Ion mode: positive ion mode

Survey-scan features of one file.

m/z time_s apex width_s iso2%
743.202 223 1.7e1 3 -
129.958 223 6.1e0 3 -
139.020 223 5.1e0 6 -
185.990 224 1.7e1 5 -
156.007 224 8.1e0 6 -
182.992 225 2.4e1 5 -
115.970 225 1.7e1 3 -
169.980 225 1.2e1 5 -
139.967 226 8.1e0 5 -
258.888 226 5.1e0 3 -
245.184 227 1.9e1 2 -
145.931 227 9.1e0 5 -
1217.231 227 3.6e1 4 -
102.094 227 3.1e1 25 -
340.551 227 7.1e0 5 -
338.557 228 3.5e1 3 -
1796.369 228 2.6e1 4 -
1794.332 228 2.3e1 4 -
610.117 228 1.6e1 3 -
1212.208 228 1.5e1 3 -
585.471 228 1.4e1 5 -
338.553 228 4.4e1 7 -
634.571 228 2.3e1 6 -
1183.284 228 2.0e1 4 -
924.136 228 2.0e1 5 -
580.558 228 1.9e1 4 -
318.039 228 1.7e1 4 -
925.631 229 1.3e1 5 -
1742.418 229 2.1e1 2 -
694.114 229 9.1e0 4 -
724.076 230 2.2e1 5 -
1218.254 230 9.1e0 4 -
609.110 230 3.4e1 3 -
910.159 230 5.1e0 4 -
182.982 231 1.5e1 5 -
185.989 231 1.6e1 4 -
600.119 232 2.3e1 4 -
100.510 232 9.1e0 11 -
440.119 232 1.5e1 3 -
110.020 233 1.2e1 5 -
341.132 233 1.2e1 5 -
618.073 233 2.1e1 3 -
664.573 235 1.9e1 4 -
662.066 235 1.8e1 4 -
634.154 235 1.7e1 2 -
115.964 235 6.6e0 5 -
545.040 236 3.7e1 3 -
515.138 236 3.7e1 3 -
333.046 236 2.0e1 3 -
171.987 236 6.1e0 4 -
142.970 237 1.1e1 5 -
757.219 237 2.4e1 3 -
186.966 237 2.3e1 8 -
640.283 238 1.3e1 3 -
130.970 238 4.4e1 38 -
112.964 238 1.1e1 5 -
729.220 238 6.1e0 3 -
567.176 239 2.7e1 4 -
128.955 239 3.6e1 11 -
143.960 239 1.2e1 3 -
291.166 240 2.3e1 4 -
201.013 240 2.4e1 5 -
169.978 240 1.2e1 10 -
139.967 243 8.1e0 8 -
1185.239 243 3.0e1 2 -
584.132 243 1.4e1 6 -
331.562 243 1.0e1 4 -
567.633 244 4.5e1 3 -
1151.288 244 3.4e1 3 -
569.596 245 1.5e1 4 -
1520.269 245 1.5e1 3 -
481.973 245 1.1e1 5 -
603.118 245 2.1e1 4 -
1296.209 245 1.6e1 3 -
666.080 245 1.2e1 5 -
143.963 245 1.0e1 5 -
437.030 245 1.0e1 4 -
156.011 245 4.5e0 4 -
610.264 246 1.0e1 3 -
431.107 247 3.7e1 4 -
151.047 247 2.6e1 3 -
151.039 248 2.2e1 3 -
155.008 248 2.9e1 7 -
145.940 248 1.3e1 4 -
776.207 249 2.3e1 2 -
330.552 249 2.8e1 4 -
805.182 249 1.7e1 2 -
142.967 249 1.2e1 6 -
700.371 249 5.1e0 5 -
1183.221 250 2.9e1 3 -
592.614 250 2.4e1 2 -
610.277 250 2.2e1 5 -
142.975 250 1.3e1 4 -
566.505 250 1.1e1 5 -
181.053 251 2.9e1 3 -
201.010 251 2.7e1 5 -
185.988 252 1.8e1 11 -
111.521 252 6.1e0 6 -
597.184 253 3.5e1 4 -
177.061 253 1.9e1 5 -
